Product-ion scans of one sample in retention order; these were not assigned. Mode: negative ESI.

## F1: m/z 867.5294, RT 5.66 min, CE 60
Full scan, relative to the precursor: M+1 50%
masses: [521.2996, 833.2017, 227.0439, 355.3971, 63.0354]
heights: [100.0, 86.7, 76.9, 74.8, 69.2]

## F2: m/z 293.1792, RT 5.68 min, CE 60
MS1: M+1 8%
masses: [96.9587, 79.9559, 95.9508]
heights: [100.0, 23.6, 3.5]

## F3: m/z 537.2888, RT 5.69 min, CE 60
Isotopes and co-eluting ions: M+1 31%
masses: [96.9586, 79.9559, 95.9508, 61.9869, 80.9637, 537.2849, 391.2859, 58.0044]
heights: [100.0, 29.7, 14.1, 7.9, 6.2, 4.6, 4.5, 2.0]

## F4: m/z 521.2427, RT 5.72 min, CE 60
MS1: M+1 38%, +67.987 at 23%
masses: [61.9867, 205.2141, 97.0384, 320.9300, 61.9948]
heights: [100.0, 53.5, 50.3, 46.1, 40.7]

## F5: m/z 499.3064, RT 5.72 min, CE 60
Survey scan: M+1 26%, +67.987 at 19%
masses: [61.9869, 96.9581, 447.2174, 80.9638, 79.9559, 316.2228, 237.2977, 252.1506, 64.9230]
heights: [100.0, 7.0, 5.4, 5.3, 4.8, 4.7, 4.4, 4.3, 3.6]

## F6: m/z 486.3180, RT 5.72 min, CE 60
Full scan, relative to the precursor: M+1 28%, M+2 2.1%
masses: [61.9869]
heights: [100.0]

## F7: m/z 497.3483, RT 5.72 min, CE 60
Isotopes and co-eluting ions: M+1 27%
masses: [61.9869, 79.9560, 80.9637, 96.9586, 143.0195, 120.0979]
heights: [100.0, 71.7, 57.5, 7.1, 5.5, 5.0]

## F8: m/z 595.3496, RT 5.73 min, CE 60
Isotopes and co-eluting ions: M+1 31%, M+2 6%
masses: [134.0967, 59.0124, 61.9868, 124.0754, 160.0394, 94.0647, 365.9221, 518.2432, 505.3493, 103.9961, 81.0958]
heights: [100.0, 55.6, 44.3, 41.1, 41.1, 30.7, 27.7, 25.1, 25.0, 21.2, 21.2]

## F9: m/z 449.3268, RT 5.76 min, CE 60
masses: [74.0232, 79.9559, 288.7291, 230.2245, 112.0027, 338.3423, 55.9019]
heights: [100.0, 22.4, 15.6, 15.0, 14.8, 13.5, 12.9]

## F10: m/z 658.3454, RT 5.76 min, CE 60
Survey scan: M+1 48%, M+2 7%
masses: [61.9869]
heights: [100.0]

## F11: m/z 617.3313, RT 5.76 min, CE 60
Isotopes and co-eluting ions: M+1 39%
masses: [61.9868, 376.7372, 120.0804, 401.8113, 617.3318, 524.9387, 581.1406, 118.0343, 599.7532, 64.9609]
heights: [100.0, 56.0, 55.0, 52.1, 49.8, 48.3, 48.0, 45.6, 45.2, 42.4]

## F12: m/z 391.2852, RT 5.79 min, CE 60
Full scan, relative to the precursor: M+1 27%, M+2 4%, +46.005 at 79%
masses: [391.2843, 343.2632, 104.8563, 320.8659, 191.1633, 96.9592, 177.0602, 75.0508, 57.0330]
heights: [100.0, 19.2, 14.9, 14.7, 14.4, 14.0, 13.8, 12.9, 11.3]

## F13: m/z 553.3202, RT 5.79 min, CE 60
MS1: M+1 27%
masses: [96.9586, 79.9559, 61.9868, 521.2303, 97.9494, 140.8424]
heights: [100.0, 32.7, 22.1, 5.9, 4.6, 4.2]

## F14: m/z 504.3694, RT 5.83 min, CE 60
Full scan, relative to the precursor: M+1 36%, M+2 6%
masses: [130.0859, 61.9869, 504.3705, 157.0073, 372.7589, 336.1565, 85.9155, 86.9718]
heights: [100.0, 22.5, 18.0, 14.3, 14.2, 14.0, 13.3, 12.9]

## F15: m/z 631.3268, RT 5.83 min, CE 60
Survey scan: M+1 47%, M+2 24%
masses: [61.9868, 580.1953, 123.9112, 448.2152, 215.8457, 170.9229, 289.2853, 59.0124]
heights: [100.0, 72.6, 70.5, 69.4, 67.7, 61.8, 61.0, 57.4]

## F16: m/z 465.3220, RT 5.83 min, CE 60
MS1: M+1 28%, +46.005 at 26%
masses: [96.9587, 57.0332, 79.9557, 441.6629, 413.6855, 148.9770, 88.0304, 120.8670, 50.9511, 50.9546]
heights: [100.0, 49.9, 37.2, 29.1, 25.3, 23.4, 21.0, 19.4, 18.3, 17.8]

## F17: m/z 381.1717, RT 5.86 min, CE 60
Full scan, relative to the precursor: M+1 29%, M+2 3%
masses: [79.9559, 80.9639, 96.9585, 299.2683, 177.7997]
heights: [100.0, 18.6, 4.2, 3.0, 2.5]

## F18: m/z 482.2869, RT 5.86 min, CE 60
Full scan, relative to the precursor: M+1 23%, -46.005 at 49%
masses: [61.9869, 96.9587, 115.1136, 309.8215, 157.8785, 91.8930]
heights: [100.0, 3.1, 2.4, 2.3, 2.3, 2.2]

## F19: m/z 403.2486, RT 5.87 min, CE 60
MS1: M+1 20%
masses: [146.0340, 358.3048, 79.9556, 274.6956, 91.8682, 53.0323]
heights: [100.0, 99.7, 97.0, 91.7, 88.8, 75.4]

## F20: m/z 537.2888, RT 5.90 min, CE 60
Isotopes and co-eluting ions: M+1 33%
masses: [96.9586, 79.9559, 95.9510, 80.9637, 537.2922, 61.9869, 59.0122]
heights: [100.0, 44.3, 12.6, 9.6, 4.3, 2.6, 2.1]

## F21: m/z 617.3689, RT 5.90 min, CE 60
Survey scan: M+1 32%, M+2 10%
masses: [59.0123, 463.4380, 103.9374, 61.9867, 509.4362, 370.3892, 73.0631, 224.9435, 370.3272, 190.1635, 89.9585]
heights: [100.0, 17.8, 16.2, 16.1, 15.6, 15.1, 14.8, 14.7, 14.6, 14.2, 13.4]

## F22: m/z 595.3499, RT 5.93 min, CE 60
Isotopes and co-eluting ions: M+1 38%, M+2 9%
masses: [59.0123, 134.0958, 105.1266, 273.0104, 96.9589, 94.0648, 124.0759, 61.9865, 167.8441, 159.1478, 78.9314]
heights: [100.0, 96.1, 22.2, 20.4, 20.0, 19.7, 19.4, 19.0, 18.2, 17.8, 17.0]

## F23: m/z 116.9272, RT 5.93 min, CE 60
masses: [99.9244, 116.9273, 100.9246, 92.3455, 92.3400, 78.4793, 96.5274, 86.2204, 87.6782, 80.3769, 50.2103]
heights: [100.0, 16.7, 7.0, 6.1, 6.0, 3.6, 2.9, 2.8, 2.7, 2.4, 2.4]

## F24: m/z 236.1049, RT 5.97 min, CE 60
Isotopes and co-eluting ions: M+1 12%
masses: [148.0518, 177.0910, 176.0833, 149.0958, 149.9009, 161.9216, 106.9522, 168.9736, 72.8926, 69.9269]
heights: [100.0, 38.5, 23.3, 20.7, 18.1, 17.2, 16.0, 15.2, 14.5, 13.4]

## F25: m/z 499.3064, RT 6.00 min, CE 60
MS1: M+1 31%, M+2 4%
masses: [499.3098, 61.9868, 455.6579, 212.7753, 336.8538, 248.1358, 178.1958, 347.2798, 212.9160, 212.2315, 96.9589, 51.0816, 121.9080]
heights: [100.0, 31.5, 29.9, 26.8, 26.3, 26.0, 25.3, 24.8, 24.7, 23.9, 23.5, 22.6, 22.4]

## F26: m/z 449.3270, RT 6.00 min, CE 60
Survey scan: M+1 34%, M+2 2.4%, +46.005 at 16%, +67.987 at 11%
masses: [57.0329, 196.9182, 318.1932, 292.7365, 402.9445, 300.6728, 272.0719]
heights: [100.0, 91.9, 88.6, 85.7, 85.2, 75.1, 75.0]

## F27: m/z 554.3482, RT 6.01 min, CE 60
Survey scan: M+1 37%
masses: [61.9869, 119.0485, 96.9586, 79.9558, 74.0231, 244.1586, 509.9367]
heights: [100.0, 67.2, 65.0, 53.8, 20.1, 16.2, 16.0]

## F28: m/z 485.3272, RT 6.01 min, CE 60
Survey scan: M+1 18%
masses: [61.9869, 92.3433, 213.8246, 319.8362, 82.4625, 72.6540, 92.7997, 60.5594, 69.6335]
heights: [100.0, 28.1, 14.4, 14.0, 13.9, 11.8, 11.5, 10.7, 10.7]

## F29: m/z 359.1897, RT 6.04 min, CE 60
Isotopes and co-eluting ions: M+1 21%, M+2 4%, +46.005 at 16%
masses: [79.9559]
heights: [100.0]

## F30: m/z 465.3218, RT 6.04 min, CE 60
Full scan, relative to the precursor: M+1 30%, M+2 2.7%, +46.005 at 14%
masses: [92.3433, 96.9588, 192.3252, 157.4965, 225.4700, 51.5260, 57.0331, 60.8823, 80.6769, 50.0709, 52.3568]
heights: [100.0, 53.6, 25.2, 21.7, 21.1, 20.3, 19.4, 19.3, 19.0, 17.4, 15.9]

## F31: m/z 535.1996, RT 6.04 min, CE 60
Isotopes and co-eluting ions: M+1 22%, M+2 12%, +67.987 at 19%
masses: [61.9868, 113.9051, 151.1534, 185.9643, 61.0860]
heights: [100.0, 25.4, 23.6, 22.3, 20.8]

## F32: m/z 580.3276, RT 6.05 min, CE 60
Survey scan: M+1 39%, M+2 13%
masses: [116.0491, 144.0442, 269.9014, 531.8300, 448.3064, 269.9308, 61.9868, 276.2662, 224.0443, 353.2862, 73.0593]
heights: [100.0, 60.2, 10.9, 10.4, 9.9, 9.8, 9.7, 9.6, 9.2, 9.1, 8.1]

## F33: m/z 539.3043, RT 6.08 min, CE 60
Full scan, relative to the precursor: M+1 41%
masses: [96.9586, 79.9557, 363.4278, 137.0529, 61.9868, 191.0738, 110.9549, 65.0369, 52.0036]
heights: [100.0, 55.8, 15.0, 13.6, 13.0, 12.4, 11.9, 11.4, 9.7]

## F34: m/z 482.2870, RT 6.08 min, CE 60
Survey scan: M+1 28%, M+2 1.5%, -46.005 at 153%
masses: [61.9869]
heights: [100.0]

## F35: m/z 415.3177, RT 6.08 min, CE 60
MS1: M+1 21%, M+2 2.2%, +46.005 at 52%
masses: [110.8273, 222.4068, 133.1338, 82.7389, 137.7811, 141.9268, 117.9602, 163.7443, 123.7384, 74.6446, 72.6800, 52.8587]
heights: [100.0, 91.6, 90.6, 90.1, 89.3, 87.0, 84.8, 81.8, 81.2, 80.8, 80.1, 71.8]

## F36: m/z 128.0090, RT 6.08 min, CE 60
masses: [64.9947, 69.6604, 81.6605]
heights: [100.0, 94.7, 85.1]

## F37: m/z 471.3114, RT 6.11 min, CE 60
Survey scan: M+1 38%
masses: [96.9586, 408.2847, 164.8100, 173.1946, 254.9093, 153.8097]
heights: [100.0, 25.2, 21.3, 20.6, 20.6, 20.1]

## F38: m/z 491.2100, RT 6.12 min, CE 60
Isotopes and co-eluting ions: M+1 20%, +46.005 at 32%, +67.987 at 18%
masses: [92.3445, 96.9835, 51.9734, 76.6711, 63.6310, 51.2480]
heights: [100.0, 29.6, 28.0, 27.8, 25.9, 22.0]

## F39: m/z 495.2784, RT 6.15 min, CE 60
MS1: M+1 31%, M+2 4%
masses: [80.9637, 79.9558, 96.9584, 78.9574, 350.6747, 71.0729, 283.0228, 145.9518]
heights: [100.0, 11.2, 4.5, 2.9, 2.4, 2.2, 2.2, 2.1]

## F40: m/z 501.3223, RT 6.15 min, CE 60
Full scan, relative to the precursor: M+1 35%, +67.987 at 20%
masses: [61.9868, 196.9538, 438.1667, 269.7370, 185.0089, 96.9589, 57.0330]
heights: [100.0, 18.5, 18.2, 16.4, 16.0, 15.6, 14.5]

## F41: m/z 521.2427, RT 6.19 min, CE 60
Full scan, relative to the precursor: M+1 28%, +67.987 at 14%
masses: [92.3405, 92.3457, 82.0503, 200.9061, 124.2899, 155.2404, 66.1436, 124.7128, 56.0335, 50.7636, 63.2195, 53.4959, 53.7952]
heights: [100.0, 58.0, 46.2, 40.6, 39.6, 38.6, 37.8, 37.7, 36.3, 35.1, 34.1, 33.4, 27.1]

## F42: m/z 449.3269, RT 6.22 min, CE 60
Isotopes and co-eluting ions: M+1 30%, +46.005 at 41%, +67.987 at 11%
masses: [61.9388, 349.7848, 73.0239, 120.9877]
heights: [100.0, 90.9, 86.6, 81.9]

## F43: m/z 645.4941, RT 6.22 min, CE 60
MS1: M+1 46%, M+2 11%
masses: [61.9868, 164.2045, 130.0140, 130.8506, 53.9602]
heights: [100.0, 73.0, 71.4, 68.2, 64.1]

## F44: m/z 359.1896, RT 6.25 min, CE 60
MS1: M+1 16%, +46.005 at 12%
masses: [79.9559, 75.2459, 97.6928, 184.1716, 74.4437]
heights: [100.0, 2.4, 2.3, 2.3, 2.3]

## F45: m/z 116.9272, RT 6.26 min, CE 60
masses: [99.9244, 116.9271, 100.9245, 92.3427]
heights: [100.0, 14.9, 10.1, 8.0]

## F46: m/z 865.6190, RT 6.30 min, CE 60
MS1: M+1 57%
masses: [83.0488, 794.8395, 538.5635, 687.2990, 136.8235, 636.3687, 547.4076, 162.0590]
heights: [100.0, 96.5, 96.2, 90.7, 90.0, 89.0, 86.2, 83.2]

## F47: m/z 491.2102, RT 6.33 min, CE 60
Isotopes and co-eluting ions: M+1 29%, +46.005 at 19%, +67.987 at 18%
masses: [61.9868, 153.1317, 79.9561, 196.9944, 370.1310]
heights: [100.0, 51.1, 49.4, 49.1, 45.3]

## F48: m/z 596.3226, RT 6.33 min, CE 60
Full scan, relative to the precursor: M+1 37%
masses: [160.0388, 132.0444, 486.9722, 358.9169, 130.0632, 281.9514, 93.0969, 69.8867]
heights: [100.0, 32.0, 30.4, 28.7, 28.0, 26.1, 23.8, 21.6]

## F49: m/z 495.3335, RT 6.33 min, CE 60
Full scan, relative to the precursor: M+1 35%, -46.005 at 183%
masses: [61.9868, 80.9637, 96.9584, 79.9557, 238.2370, 78.8718]
heights: [100.0, 83.8, 79.2, 48.7, 20.5, 19.6]

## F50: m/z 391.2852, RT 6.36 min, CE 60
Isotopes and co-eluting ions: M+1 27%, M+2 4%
masses: [391.2834, 311.3491, 322.0824, 329.1797, 345.2822, 114.8845, 298.1380, 189.7764, 53.0245]
heights: [100.0, 35.4, 33.8, 33.1, 31.2, 26.6, 26.3, 25.3, 22.6]

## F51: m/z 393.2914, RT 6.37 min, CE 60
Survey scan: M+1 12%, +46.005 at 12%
masses: [96.9587, 263.1646, 223.0650, 330.7361, 370.2395, 117.9323, 171.1372, 66.0285]
heights: [100.0, 72.3, 70.3, 68.1, 62.0, 61.2, 56.2, 46.6]

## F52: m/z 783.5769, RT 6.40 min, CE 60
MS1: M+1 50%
masses: [126.1680, 656.4654, 770.1229, 104.0805, 446.2155]
heights: [100.0, 93.5, 91.3, 89.2, 86.5]

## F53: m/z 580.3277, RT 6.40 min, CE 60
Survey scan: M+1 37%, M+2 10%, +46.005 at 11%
masses: [116.0494, 144.0443, 57.0599, 534.0322, 131.0365, 529.6599, 73.0287]
heights: [100.0, 55.2, 9.8, 9.1, 9.0, 8.9, 7.3]

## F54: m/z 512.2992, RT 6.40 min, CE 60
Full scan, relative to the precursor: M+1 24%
masses: [78.9575, 96.9586, 61.9865, 495.7153, 322.8850, 432.1667, 173.1706]
heights: [100.0, 43.6, 20.7, 20.2, 20.1, 19.8, 18.4]

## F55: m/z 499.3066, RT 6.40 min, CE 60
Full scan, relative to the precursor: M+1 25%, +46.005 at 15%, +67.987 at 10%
masses: [96.9586, 61.9869, 79.9557, 71.9768]
heights: [100.0, 64.9, 48.8, 44.2]

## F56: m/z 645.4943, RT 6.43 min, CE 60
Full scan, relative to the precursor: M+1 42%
masses: [61.9870, 66.9631, 482.7611, 316.0854, 381.8982, 390.6823, 285.8443, 197.9765, 114.9536]
heights: [100.0, 59.6, 57.6, 56.1, 55.5, 54.1, 53.5, 51.4, 47.6]

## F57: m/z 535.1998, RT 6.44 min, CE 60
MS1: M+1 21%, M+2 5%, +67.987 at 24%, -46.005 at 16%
masses: [61.9868, 274.1098, 301.0806, 217.8651, 103.9185]
heights: [100.0, 54.3, 53.8, 52.5, 45.8]

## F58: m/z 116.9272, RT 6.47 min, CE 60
masses: [99.9244, 116.9272, 100.9245, 92.3419]
heights: [100.0, 14.5, 8.1, 2.5]

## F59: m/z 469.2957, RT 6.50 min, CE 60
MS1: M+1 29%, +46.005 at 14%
masses: [458.8649, 61.9872, 442.9772, 388.8728, 275.0761]
heights: [100.0, 86.7, 86.4, 82.1, 81.0]

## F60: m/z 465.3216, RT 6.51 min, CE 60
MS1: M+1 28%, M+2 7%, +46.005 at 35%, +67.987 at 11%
masses: [96.9586, 346.9904, 437.4854, 187.1783, 349.7033, 120.8910, 71.0124, 73.9196]
heights: [100.0, 17.0, 16.3, 16.2, 15.2, 14.6, 13.6, 12.8]

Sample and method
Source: Rattus norvegicus
Mass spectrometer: Thermo Q Exactive Orbitrap
This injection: treatment: Rhododendron molle extract; material: feces; dose: 0.07875 g/kg body weight; health: CCl4-induced liver fibrosis; time: 2 weeks; sample source: RM
Project: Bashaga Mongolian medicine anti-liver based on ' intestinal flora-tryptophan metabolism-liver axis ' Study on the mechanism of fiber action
